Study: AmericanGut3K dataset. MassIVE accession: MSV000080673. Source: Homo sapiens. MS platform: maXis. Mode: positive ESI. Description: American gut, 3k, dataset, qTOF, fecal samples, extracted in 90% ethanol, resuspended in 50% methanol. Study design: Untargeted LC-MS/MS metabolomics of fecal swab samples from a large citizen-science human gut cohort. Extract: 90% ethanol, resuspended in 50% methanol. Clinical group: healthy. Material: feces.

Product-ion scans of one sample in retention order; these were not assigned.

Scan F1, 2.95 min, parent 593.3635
(591.3582; 999) | (133.0851; 638) | (89.0587; 512) | (177.1115; 413) | (221.1382; 120) | (265.1642; 73) | (309.1902; 65) | (547.3311; 60) | (593.3643; 58) | (87.0425; 57) | (131.0691; 55) | (353.2162; 51) | (134.0881; 42) | (178.1148; 41)

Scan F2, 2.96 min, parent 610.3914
(608.3850; 999) | (591.3585; 419) | (133.0853; 198) | (89.0589; 174) | (592.3612; 123) | (177.1116; 85) | (610.3899; 67) | (221.1375; 31)

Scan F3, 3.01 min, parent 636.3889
(133.0850; 999) | (89.0589; 912) | (177.1122; 601) | (636.3879; 531) | (221.1367; 181) | (265.1649; 122) | (309.1932; 116) | (87.0427; 110) | (353.2171; 107) | (131.0689; 88) | (397.2462; 75) | (591.3554; 72) | (441.2732; 71) | (175.0952; 61)

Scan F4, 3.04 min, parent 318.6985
(89.0588; 999) | (133.0850; 935) | (177.1123; 455) | (124.0810; 201) | (80.0534; 191) | (102.0678; 182) | (146.0948; 136) | (155.0997; 110) | (199.1283; 109) | (164.1047; 81) | (111.0722; 62) | (221.1384; 44) | (178.1132; 35) | (134.0895; 32)

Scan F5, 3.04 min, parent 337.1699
(337.1699; 999) | (182.0789; 632) | (164.0695; 415) | (89.0579; 285) | (166.0894; 265) | (133.0862; 183) | (177.1118; 160) | (183.0836; 158) | (144.0771; 155) | (188.1042; 123) | (329.1881; 105) | (136.0750; 88) | (315.1613; 87) | (210.1165; 86)

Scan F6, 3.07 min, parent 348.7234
(133.0849; 999) | (89.0588; 970) | (177.1123; 646) | (221.1380; 231) | (199.1250; 195) | (155.0994; 185) | (340.2107; 162) | (124.0814; 132) | (243.1516; 87) | (146.0951; 78) | (80.0538; 67) | (102.0671; 59) | (347.1647; 56) | (144.0782; 55)

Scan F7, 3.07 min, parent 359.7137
(89.0587; 999) | (133.0855; 729) | (166.0904; 574) | (144.0765; 447) | (177.1124; 368) | (351.2001; 346) | (188.1033; 326) | (210.1154; 274) | (221.1360; 193) | (232.1305; 119) | (155.0986; 108) | (340.2123; 103) | (207.0518; 101) | (102.0671; 91)

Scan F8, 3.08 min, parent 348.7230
(89.0586; 999) | (133.0851; 947) | (177.1119; 541) | (155.0984; 349) | (199.1256; 232) | (221.1371; 194) | (340.2100; 183) | (124.0798; 160) | (102.0668; 112) | (243.1519; 108) | (80.0531; 82) | (146.0940; 71) | (111.0725; 53) | (134.0874; 50)

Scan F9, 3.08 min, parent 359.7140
(89.0592; 999) | (133.0846; 628) | (188.1025; 446) | (166.0900; 441) | (351.1994; 353) | (144.0770; 329) | (210.1156; 255) | (177.1106; 207) | (351.7018; 104) | (254.1435; 101) | (232.1284; 100) | (340.7144; 100) | (221.1398; 84) | (337.6697; 64)

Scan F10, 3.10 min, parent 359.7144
(89.0590; 999) | (133.0856; 791) | (166.0880; 551) | (177.1124; 521) | (144.0778; 421) | (210.1169; 345) | (188.1040; 281) | (340.7125; 200) | (232.1297; 187) | (351.7042; 163) | (351.1989; 148) | (221.1363; 117) | (251.0790; 89) | (199.1252; 87)

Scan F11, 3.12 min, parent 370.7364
(89.0587; 999) | (133.0854; 977) | (177.1121; 595) | (155.1000; 339) | (199.1253; 230) | (221.1391; 215) | (362.2230; 213) | (102.0673; 149) | (265.1685; 124) | (124.0804; 115) | (369.1831; 110) | (146.0936; 97) | (80.0538; 87) | (243.1497; 74)

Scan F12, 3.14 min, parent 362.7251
(89.0586; 999) | (133.0855; 853) | (177.1116; 565) | (155.0984; 305) | (124.0795; 289) | (80.0540; 216) | (102.0664; 187) | (221.1397; 146) | (146.0934; 121) | (87.0427; 108) | (111.0722; 84) | (168.1082; 75) | (199.1230; 69) | (134.0884; 64)

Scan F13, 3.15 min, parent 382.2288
(89.0596; 999) | (133.0850; 821) | (373.2171; 525) | (166.0898; 431) | (144.0771; 418) | (210.1163; 396) | (188.1026; 363) | (177.1108; 284) | (232.1280; 185) | (254.1439; 149) | (221.1368; 137) | (373.7083; 128) | (362.7218; 121) | (363.2227; 104)

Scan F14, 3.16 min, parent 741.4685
(741.4658; 999) | (133.0851; 586) | (89.0592; 479) | (723.4359; 426) | (177.1124; 232) | (724.4406; 194) | (87.0425; 127) | (221.1390; 72) | (134.0883; 61) | (309.1933; 50) | (725.4439; 46) | (175.0949; 41) | (90.0620; 32) | (131.0722; 28)

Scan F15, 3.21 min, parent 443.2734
(133.0852; 999) | (89.0581; 960) | (426.2484; 772) | (426.7484; 729) | (434.7599; 533) | (111.0437; 313) | (437.2449; 279) | (435.2545; 254) | (177.1113; 248) | (87.0423; 211) | (315.6883; 198) | (307.6764; 188) | (285.1628; 185) | (252.1277; 179)

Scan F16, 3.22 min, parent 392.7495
(89.0583; 999) | (133.0853; 922) | (177.1118; 752) | (221.1378; 276) | (155.0982; 223) | (124.0808; 218) | (146.0935; 123) | (199.1254; 113) | (243.1544; 110) | (384.2346; 97) | (362.2232; 76) | (222.1356; 74) | (109.0569; 73) | (180.1026; 66)

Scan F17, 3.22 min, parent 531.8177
(133.0849; 999) | (89.0585; 991) | (523.3046; 885) | (523.8058; 819) | (177.1126; 542) | (87.0412; 286) | (287.1474; 272) | (151.0968; 264) | (221.1341; 246) | (195.1229; 211) | (524.2901; 197) | (134.0912; 193) | (479.2758; 191) | (155.0681; 179)

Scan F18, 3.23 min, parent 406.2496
(89.0591; 999) | (133.0854; 658) | (177.1118; 362) | (155.0990; 238) | (102.0673; 136) | (124.0805; 135) | (221.1395; 111) | (146.0946; 100) | (199.1258; 97) | (80.0538; 92) | (168.1080; 78) | (87.0420; 58) | (134.0885; 46) | (111.0723; 46)

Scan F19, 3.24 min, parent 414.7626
(133.0851; 999) | (89.0590; 892) | (177.1114; 672) | (221.1382; 322) | (199.1253; 239) | (155.0977; 209) | (406.2482; 155) | (124.0804; 89) | (243.1528; 88) | (146.0950; 86) | (265.1664; 81) | (102.0659; 70) | (87.0424; 68) | (175.0966; 61)

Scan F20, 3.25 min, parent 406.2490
(89.0587; 999) | (133.0851; 940) | (177.1110; 575) | (221.1387; 282) | (155.0980; 275) | (102.0673; 176) | (124.0799; 176) | (80.0539; 147) | (199.1256; 144) | (87.0424; 141) | (146.0949; 122) | (243.1527; 59) | (175.0960; 56) | (103.0698; 54)

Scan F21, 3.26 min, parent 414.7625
(133.0845; 999) | (89.0592; 801) | (177.1119; 472) | (221.1389; 279) | (155.0985; 228) | (199.1233; 192) | (243.1505; 147) | (265.1664; 126) | (168.1075; 93) | (175.0910; 89) | (131.0680; 87) | (124.0786; 79) | (406.2531; 78) | (146.0937; 74)

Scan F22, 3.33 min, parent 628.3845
(619.8711; 999) | (622.3495; 762) | (620.3727; 636) | (611.3603; 546) | (133.0847; 459) | (89.0588; 446) | (622.8508; 383) | (611.8594; 353) | (620.8738; 231) | (628.3804; 231) | (177.1103; 208) | (623.3515; 134) | (612.3622; 105) | (393.2107; 83)

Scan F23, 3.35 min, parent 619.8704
(611.3581; 999) | (133.0856; 949) | (89.0591; 876) | (177.1108; 683) | (611.8602; 655) | (619.8686; 571) | (540.0064; 330) | (239.1492; 253) | (612.3616; 245) | (87.0426; 241) | (558.0209; 152) | (199.0967; 149) | (393.9719; 142) | (309.9498; 137)

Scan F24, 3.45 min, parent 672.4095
(663.8993; 999) | (664.3995; 781) | (666.3759; 694) | (133.0856; 625) | (89.0582; 543) | (672.4088; 484) | (655.3811; 416) | (177.1121; 390) | (666.8774; 308) | (664.8994; 254) | (655.8845; 199) | (393.2094; 157) | (481.2581; 149) | (665.4041; 113)

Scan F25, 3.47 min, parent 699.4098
(89.0586; 999) | (133.0854; 959) | (688.3864; 763) | (696.8809; 657) | (697.3896; 494) | (696.3716; 461) | (688.8887; 440) | (177.1130; 421) | (697.8972; 205) | (525.2889; 175) | (437.2361; 173) | (87.0425; 168) | (481.2614; 168) | (689.3878; 167)

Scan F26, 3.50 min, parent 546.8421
(89.0585; 999) | (133.0856; 917) | (177.1105; 513) | (124.0806; 250) | (199.1260; 250) | (243.1519; 228) | (545.2800; 182) | (265.1636; 177) | (221.1383; 165) | (102.0676; 157) | (538.3279; 124) | (155.1041; 111) | (144.0763; 110) | (546.8469; 100)

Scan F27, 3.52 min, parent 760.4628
(751.9528; 999) | (133.0846; 736) | (760.4625; 662) | (752.4503; 594) | (89.0580; 479) | (752.9522; 393) | (754.9276; 343) | (754.4188; 331) | (177.1101; 265) | (743.9475; 164) | (753.4559; 162) | (755.4300; 140) | (419.2224; 132) | (349.1808; 131)

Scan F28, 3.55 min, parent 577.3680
(133.0843; 999) | (568.8557; 899) | (89.0590; 707) | (577.3665; 497) | (177.1111; 425) | (569.3542; 350) | (295.6937; 268) | (103.0358; 236) | (560.3356; 236) | (221.1389; 232) | (571.3378; 197) | (571.8455; 191) | (574.2825; 189) | (144.0769; 179)

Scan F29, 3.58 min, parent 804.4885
(804.4924; 999) | (133.0851; 828) | (89.0590; 641) | (796.4768; 617) | (795.9725; 499) | (798.4548; 462) | (796.9820; 409) | (798.9555; 299) | (177.1092; 211) | (155.0693; 201) | (87.0412; 163) | (178.1143; 161) | (525.2919; 138) | (787.4553; 125)

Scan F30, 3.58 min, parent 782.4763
(773.9661; 999) | (89.0590; 908) | (133.0851; 749) | (774.4609; 693) | (782.4757; 538) | (774.9661; 525) | (177.1091; 484) | (776.4444; 333) | (481.2615; 203) | (305.1575; 199) | (776.9473; 161) | (393.2055; 159) | (765.9659; 139) | (81.0325; 132)

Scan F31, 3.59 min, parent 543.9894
(133.0852; 999) | (89.0596; 862) | (177.1110; 372) | (201.1105; 283) | (87.0418; 175) | (481.2658; 155) | (393.2076; 154) | (532.6318; 144) | (437.2380; 143) | (533.3162; 137) | (221.1391; 127) | (530.9821; 122) | (537.9468; 121) | (536.9967; 118)

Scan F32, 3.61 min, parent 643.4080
(643.4056; 999) | (133.0844; 985) | (89.0588; 705) | (635.3963; 589) | (177.1104; 512) | (634.8915; 447) | (635.8973; 396) | (637.3713; 241) | (221.1382; 192) | (232.1317; 184) | (124.0796; 173) | (283.1731; 139) | (166.0891; 132) | (144.0772; 113)

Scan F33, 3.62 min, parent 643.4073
(634.8950; 999) | (643.4078; 913) | (133.0849; 805) | (89.0580; 386) | (635.4004; 377) | (177.1112; 210) | (635.9025; 181) | (221.1385; 170) | (637.8761; 150) | (637.3847; 114) | (175.0937; 111) | (87.0430; 97) | (117.0877; 96) | (626.8940; 84)

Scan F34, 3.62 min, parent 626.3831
(133.0852; 999) | (623.0333; 946) | (89.0588; 678) | (177.1126; 575) | (221.1407; 414) | (624.0352; 387) | (199.1241; 234) | (102.0666; 217) | (541.0103; 210) | (624.3738; 175) | (117.0902; 154) | (623.8779; 138) | (254.1432; 137) | (303.1741; 122)

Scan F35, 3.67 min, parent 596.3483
(593.3319; 999) | (344.1719; 993) | (343.1651; 614) | (594.3358; 448) | (345.1748; 347) | (285.1597; 159) | (468.2487; 152) | (469.2549; 133) | (211.1223; 70) | (470.2625; 69) | (225.1379; 51) | (346.1780; 46) | (271.1441; 42) | (286.1613; 38)

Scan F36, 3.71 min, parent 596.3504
(593.3326; 999) | (344.1718; 960) | (343.1653; 576) | (594.3369; 449) | (345.1754; 319) | (469.2552; 151) | (468.2487; 150) | (285.1595; 142) | (470.2631; 97) | (211.1221; 52) | (596.3495; 52) | (271.1438; 49) | (346.1797; 47) | (286.1628; 38)

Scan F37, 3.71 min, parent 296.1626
(124.0756; 999) | (296.1620; 963) | (125.0818; 887) | (211.1230; 726) | (126.0905; 549) | (285.1588; 467) | (262.1020; 325) | (136.0726; 289) | (164.0678; 254) | (223.1208; 224) | (234.0694; 202) | (263.1085; 194) | (270.1370; 177) | (109.0418; 175)

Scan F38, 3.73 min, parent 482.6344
(133.0861; 999) | (89.0582; 671) | (177.1112; 290) | (215.1261; 224) | (155.0991; 190) | (178.1167; 173) | (166.0913; 132) | (185.1173; 130) | (144.0751; 126) | (168.1090; 125) | (221.1384; 119) | (188.1012; 116) | (283.1712; 114) | (146.0939; 110)

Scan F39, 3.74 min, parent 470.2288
(345.1459; 999) | (470.2294; 383) | (215.1279; 267) | (346.1478; 172) | (453.2663; 123) | (213.1039; 103) | (468.3135; 102) | (133.0876; 83) | (468.2099; 81) | (177.1102; 72) | (435.2602; 70) | (317.1512; 66) | (180.1026; 49) | (267.1186; 43)

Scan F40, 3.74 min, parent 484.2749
(215.1272; 999) | (89.0581; 538) | (133.0871; 390) | (124.0819; 315) | (484.2773; 215) | (177.1117; 179) | (199.1262; 174) | (216.1322; 142) | (221.1372; 112) | (259.1500; 112) | (265.1608; 110) | (80.0527; 108) | (421.2438; 108) | (349.1927; 95)

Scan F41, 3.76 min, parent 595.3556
(344.1710; 999) | (343.1651; 724) | (593.3319; 716) | (592.3203; 398) | (345.1762; 280) | (470.2625; 149) | (468.2489; 130) | (469.2558; 106) | (285.1587; 99) | (211.1218; 58) | (346.1805; 40) | (471.2683; 38) | (467.2380; 35) | (212.1286; 33)

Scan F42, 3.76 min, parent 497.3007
(215.1280; 999) | (177.1102; 316) | (133.0846; 313) | (89.0584; 299) | (479.2827; 187) | (497.2943; 133) | (259.1485; 77) | (347.2018; 76) | (480.2821; 72) | (199.1316; 71) | (144.0729; 69) | (168.1065; 67) | (221.1386; 62) | (289.1476; 62)

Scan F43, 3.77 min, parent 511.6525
(215.1277; 999) | (133.0836; 286) | (497.2954; 234) | (479.2833; 229) | (177.1120; 154) | (259.1530; 101) | (89.0574; 100) | (303.1785; 77) | (216.1313; 74) | (480.2935; 64) | (435.2602; 60) | (221.1370; 60) | (125.0950; 53) | (347.2088; 46)

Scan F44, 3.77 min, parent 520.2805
(520.2788; 999) | (133.0853; 496) | (89.0580; 365) | (177.1119; 336) | (102.0660; 172) | (124.0816; 161) | (155.0978; 131) | (221.1408; 130) | (146.0954; 123) | (87.0453; 107) | (331.1622; 106) | (199.1223; 100) | (271.1438; 94) | (210.1163; 91)

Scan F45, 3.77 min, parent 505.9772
(133.0851; 999) | (89.0601; 812) | (146.0950; 420) | (177.1113; 379) | (155.0991; 354) | (102.0663; 272) | (221.1385; 265) | (87.0421; 252) | (168.1078; 245) | (80.0540; 203) | (199.1261; 187) | (166.0865; 181) | (164.1049; 176) | (188.1027; 128)

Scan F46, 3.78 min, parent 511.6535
(215.1278; 999) | (497.2935; 289) | (479.2836; 286) | (133.0852; 252) | (89.0586; 208) | (177.1120; 150) | (199.1242; 109) | (259.1525; 105) | (303.1820; 93) | (87.0457; 74) | (216.1301; 73) | (124.0827; 70) | (103.0355; 67) | (146.0944; 52)

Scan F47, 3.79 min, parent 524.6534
(133.0844; 999) | (177.1108; 932) | (89.0584; 676) | (215.1277; 464) | (80.0551; 348) | (221.1432; 321) | (146.0938; 252) | (124.0811; 227) | (188.1021; 203) | (134.0903; 176) | (166.0875; 176) | (243.1152; 147) | (287.1695; 147) | (301.1555; 147)

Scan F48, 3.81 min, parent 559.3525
(215.1272; 999) | (541.3219; 233) | (523.3076; 170) | (559.3499; 168) | (259.1524; 118) | (303.1790; 117) | (216.1302; 109) | (542.3247; 94) | (89.0589; 75) | (347.2085; 42) | (524.3166; 38) | (197.1159; 36) | (125.0955; 31)

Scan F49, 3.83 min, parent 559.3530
(215.1270; 999) | (541.3234; 175) | (523.3112; 164) | (259.1537; 134) | (559.3489; 133) | (133.0844; 119) | (216.1302; 95) | (89.0577; 92) | (303.1810; 89) | (177.1123; 76) | (347.2026; 47) | (524.3149; 42) | (542.3248; 35) | (391.2285; 35)

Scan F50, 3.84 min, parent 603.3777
(215.1268; 999) | (603.3784; 330) | (585.3501; 244) | (567.3369; 178) | (259.1525; 131) | (133.0852; 90) | (586.3500; 89) | (89.0585; 89) | (303.1767; 89) | (216.1313; 84) | (568.3412; 76) | (197.1182; 44) | (347.2079; 40) | (177.1110; 36)

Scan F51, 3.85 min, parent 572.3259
(215.1268; 999) | (572.3295; 845) | (133.0836; 381) | (177.1123; 243) | (185.1148; 236) | (89.0587; 217) | (347.2084; 207) | (216.1327; 154) | (221.1323; 143) | (570.3286; 119) | (509.2977; 105) | (124.0820; 98) | (569.3611; 98) | (199.1271; 96)

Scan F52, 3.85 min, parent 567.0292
(133.0852; 999) | (89.0584; 794) | (564.3085; 360) | (177.1071; 325) | (221.1395; 238) | (124.0768; 194) | (117.0890; 169) | (199.1264; 156) | (304.1881; 154) | (527.2435; 147) | (565.3184; 145) | (243.1461; 142) | (188.0980; 140) | (80.0525; 129)

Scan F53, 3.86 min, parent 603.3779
(215.1278; 999) | (603.3760; 328) | (585.3489; 313) | (567.3356; 177) | (303.1804; 116) | (259.1535; 114) | (216.1303; 96) | (133.0849; 91) | (586.3500; 87) | (568.3398; 60) | (89.0600; 59) | (347.2037; 57) | (241.1432; 36) | (125.0961; 33)

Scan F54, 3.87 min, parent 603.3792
(215.1276; 999) | (603.3790; 221) | (585.3491; 205) | (567.3344; 158) | (259.1513; 138) | (303.1803; 119) | (216.1293; 103) | (133.0852; 99) | (586.3503; 66) | (197.1161; 59) | (89.0588; 53) | (568.3360; 52) | (347.2100; 40) | (391.2361; 32)

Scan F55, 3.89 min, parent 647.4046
(215.1275; 999) | (647.4045; 516) | (629.3761; 274) | (611.3640; 225) | (259.1541; 156) | (216.1315; 131) | (303.1789; 105) | (133.0849; 100) | (89.0586; 94) | (630.3731; 69) | (612.3665; 69) | (347.2042; 68) | (197.1153; 54) | (177.1124; 44)

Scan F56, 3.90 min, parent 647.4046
(215.1274; 999) | (647.4058; 560) | (629.3756; 313) | (259.1532; 210) | (611.3679; 185) | (216.1319; 144) | (303.1797; 140) | (133.0838; 100) | (89.0583; 95) | (630.3763; 90) | (612.3667; 64) | (347.2063; 54) | (391.2301; 49) | (197.1148; 45)

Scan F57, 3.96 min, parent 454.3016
(199.1318; 999) | (419.2690; 272) | (452.3139; 222) | (200.1356; 219) | (331.2141; 167) | (243.1589; 155) | (201.1330; 121) | (133.0825; 118) | (287.1880; 107) | (329.0824; 101) | (303.1660; 77) | (355.2450; 68) | (267.1634; 62) | (117.0709; 61)

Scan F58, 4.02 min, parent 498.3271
(199.1326; 999) | (498.3268; 197) | (200.1367; 123) | (463.2892; 120) | (229.1455; 97) | (89.0580; 87) | (331.2085; 67) | (464.2958; 46) | (465.1851; 40) | (115.0754; 38) | (419.2717; 35) | (133.0885; 34) | (481.2683; 32) | (317.1169; 31)

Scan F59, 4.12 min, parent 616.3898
(229.1419; 999) | (616.3958; 564) | (180.1047; 290) | (599.3680; 236) | (273.1634; 207) | (317.1928; 192) | (230.1453; 171) | (614.3657; 169) | (271.1416; 117) | (146.0932; 115) | (89.0575; 111) | (261.1120; 107) | (305.1854; 107) | (297.1535; 98)

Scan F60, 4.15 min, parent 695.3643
(280.1179; 999) | (405.2032; 188) | (252.1217; 179) | (301.1531; 125) | (343.1643; 122) | (387.1913; 121) | (427.1851; 88) | (407.2116; 78) | (208.0957; 72) | (199.1320; 71) | (281.1220; 69) | (429.1971; 67) | (695.3693; 67) | (677.3613; 57)

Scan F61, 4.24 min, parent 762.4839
(199.1328; 999) | (762.4842; 600) | (133.0860; 169) | (200.1341; 156) | (89.0584; 127) | (727.4465; 79) | (180.1000; 63) | (466.2229; 58) | (467.2148; 51) | (379.2211; 47) | (453.6889; 44) | (459.1371; 43) | (79.0558; 40) | (155.0889; 39)

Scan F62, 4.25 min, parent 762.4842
(199.1324; 999) | (762.4861; 597) | (133.0850; 165) | (200.1387; 152) | (760.4754; 127) | (343.1638; 99) | (177.1178; 97) | (89.0615; 83) | (760.3994; 65) | (223.1381; 63) | (155.1156; 62) | (285.1691; 61) | (759.2430; 57) | (752.3549; 51)

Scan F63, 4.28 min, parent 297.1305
(297.1304; 999) | (237.1113; 191) | (95.0849; 135) | (155.1025; 74) | (105.0469; 73) | (235.1331; 57) | (189.0798; 54) | (256.1227; 48) | (276.1289; 48) | (86.0980; 43) | (147.0805; 40) | (177.0874; 37) | (275.2661; 36) | (167.0332; 34)

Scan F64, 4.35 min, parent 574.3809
(143.1056; 999) | (574.3829; 685) | (557.3489; 172) | (133.0850; 122) | (89.0588; 116) | (144.1051; 84) | (558.3478; 72) | (237.1282; 43) | (570.8768; 39) | (214.1543; 37) | (151.0916; 36) | (423.2437; 36) | (463.2484; 36) | (365.4121; 35)

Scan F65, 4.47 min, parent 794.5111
(794.5054; 999) | (143.1076; 956) | (133.0851; 192) | (89.0582; 187) | (221.1402; 137) | (491.0040; 132) | (379.3036; 113) | (431.1722; 108) | (791.9657; 93) | (125.0547; 89) | (187.1332; 89) | (292.0211; 86) | (460.0054; 86) | (556.0667; 84)

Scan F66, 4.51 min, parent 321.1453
(321.1421; 999) | (119.0804; 136) | (199.1693; 136) | (287.1720; 105) | (256.0530; 91) | (185.1027; 88) | (149.1306; 85) | (217.0781; 82) | (244.8496; 82) | (312.6880; 76) | (201.0447; 74) | (210.0128; 74) | (290.1443; 71) | (143.1036; 65)

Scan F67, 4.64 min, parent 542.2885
(162.1112; 999) | (542.2880; 248) | (163.1144; 135) | (483.2147; 87) | (169.1200; 59) | (539.2079; 46) | (527.3370; 39) | (225.1878; 38) | (157.1280; 37) | (473.2726; 36) | (539.3202; 36) | (303.1711; 35) | (243.1933; 32) | (269.8332; 32)

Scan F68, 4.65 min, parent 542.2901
(162.1120; 999) | (542.2878; 499) | (459.3473; 144) | (117.0901; 116) | (484.2107; 104) | (225.1794; 100) | (483.2253; 98) | (199.1331; 78) | (539.2054; 76) | (175.1305; 63) | (255.1529; 59) | (97.1020; 56) | (107.0893; 55) | (163.1140; 55)

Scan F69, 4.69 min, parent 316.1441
(180.1017; 999) | (303.1708; 377) | (222.0424; 356) | (240.0522; 260) | (304.1786; 178) | (258.0625; 160) | (181.1043; 146) | (120.0791; 118) | (134.0986; 113) | (124.0755; 94) | (316.1483; 87) | (121.0892; 86) | (224.0640; 85) | (214.0765; 75)

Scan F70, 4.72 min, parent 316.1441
(180.1021; 999) | (303.1706; 367) | (240.0543; 230) | (258.0623; 144) | (222.0431; 135) | (304.1738; 71) | (259.0706; 60) | (224.0596; 54) | (181.1038; 53) | (134.0933; 52) | (206.0416; 46) | (178.0597; 44) | (179.1472; 43) | (138.0884; 41)

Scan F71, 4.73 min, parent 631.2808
(631.2789; 999) | (347.1273; 585) | (365.1350; 531) | (366.1368; 401) | (241.1790; 351) | (329.1174; 322) | (628.4219; 294) | (506.1950; 291) | (236.0610; 278) | (180.1006; 250) | (225.1880; 221) | (628.2724; 205) | (301.1579; 199) | (359.1288; 196)

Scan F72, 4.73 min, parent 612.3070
(313.1529; 999) | (325.1522; 540) | (202.0837; 528) | (303.1678; 250) | (180.1017; 244) | (367.1678; 111) | (146.0573; 110) | (490.2367; 108) | (365.1412; 83) | (314.1537; 77) | (347.1324; 76) | (190.0823; 70) | (609.2487; 67) | (610.2458; 50)

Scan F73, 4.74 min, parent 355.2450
(355.2477; 999) | (180.0986; 244) | (96.0761; 141) | (317.1513; 137) | (117.0714; 86) | (329.1207; 77) | (203.1221; 75) | (149.0838; 73) | (175.1530; 71) | (240.0586; 69) | (285.1169; 69) | (105.0344; 66) | (185.1310; 64) | (131.0748; 62)

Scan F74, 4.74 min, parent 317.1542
(180.0999; 999) | (222.0418; 179) | (303.1680; 176) | (240.0543; 155) | (124.0738; 126) | (242.0684; 110) | (166.0851; 96) | (224.0609; 90) | (239.1709; 78) | (181.1049; 70) | (254.0661; 60) | (206.0468; 55) | (258.0688; 48) | (135.1140; 45)

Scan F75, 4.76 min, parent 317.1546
(180.1015; 999) | (303.1692; 337) | (240.0567; 121) | (181.1040; 112) | (222.0433; 104) | (124.0729; 96) | (304.1686; 81) | (224.0621; 68) | (239.1667; 53) | (258.0670; 53) | (242.0698; 52) | (179.1451; 46) | (121.0957; 44) | (161.1320; 40)

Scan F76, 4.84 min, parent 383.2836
(171.1376; 999) | (172.1409; 110) | (365.2538; 107)

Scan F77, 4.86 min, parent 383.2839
(171.1374; 999) | (172.1408; 131) | (365.2544; 122)

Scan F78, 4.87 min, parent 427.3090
(171.1372; 999) | (409.2791; 168) | (172.1410; 120) | (410.2830; 44)

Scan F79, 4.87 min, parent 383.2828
(171.1377; 999) | (365.2527; 132) | (172.1415; 114)

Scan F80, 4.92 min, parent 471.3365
(171.1374; 999) | (453.3059; 184) | (172.1405; 108) | (454.3096; 48) | (471.3344; 39) | (133.0848; 36)

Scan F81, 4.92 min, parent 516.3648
(171.1374; 999) | (514.3583; 240) | (497.3321; 196) | (172.1410; 108) | (498.3345; 49) | (133.0856; 46) | (89.0585; 37)

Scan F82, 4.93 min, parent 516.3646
(171.1374; 999) | (514.3582; 229) | (497.3325; 187) | (172.1409; 104) | (498.3356; 46) | (133.0850; 45) | (89.0586; 37)

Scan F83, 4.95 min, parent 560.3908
(171.1376; 999) | (558.3850; 571) | (541.3589; 264) | (172.1409; 104) | (542.3609; 61) | (133.0853; 56) | (89.0590; 44) | (560.3901; 35)

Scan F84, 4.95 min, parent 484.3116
(171.1373; 999) | (484.3116; 271) | (162.1110; 160) | (172.1392; 99) | (467.2879; 50)

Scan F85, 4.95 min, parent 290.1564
(290.1559; 999) | (171.1369; 147) | (161.0645; 68) | (163.0265; 64) | (207.0526; 64) | (251.0807; 64) | (152.0568; 63) | (174.0726; 57) | (189.0455; 56) | (227.0999; 56) | (277.0962; 55) | (233.0683; 52) | (196.0848; 50) | (208.0574; 49)

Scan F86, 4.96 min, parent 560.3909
(171.1375; 999) | (558.3848; 415) | (541.3580; 216) | (172.1411; 113) | (133.0851; 58) | (89.0587; 51) | (542.3618; 49)

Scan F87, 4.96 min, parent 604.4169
(171.1376; 999) | (602.4114; 595) | (585.3860; 186) | (172.1413; 107) | (89.0589; 65) | (133.0854; 62) | (586.3888; 52) | (604.4173; 44)

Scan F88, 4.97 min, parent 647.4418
(171.1377; 999) | (647.4418; 210) | (629.4106; 109) | (172.1406; 79) | (89.0590; 68) | (133.0849; 67) | (630.4111; 45)

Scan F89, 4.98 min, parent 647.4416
(171.1374; 999) | (647.4403; 332) | (629.4110; 212) | (172.1411; 116) | (133.0853; 77) | (630.4157; 64) | (89.0587; 53) | (177.1115; 39)

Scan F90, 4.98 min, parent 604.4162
(171.1376; 999) | (602.4113; 537) | (585.3840; 164) | (172.1408; 126) | (133.0847; 61) | (89.0591; 56) | (586.3886; 46) | (604.4175; 33)

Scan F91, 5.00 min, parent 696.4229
(696.4224; 999) | (171.1371; 39) | (693.4825; 37) | (172.1401; 31) | (551.3065; 29)
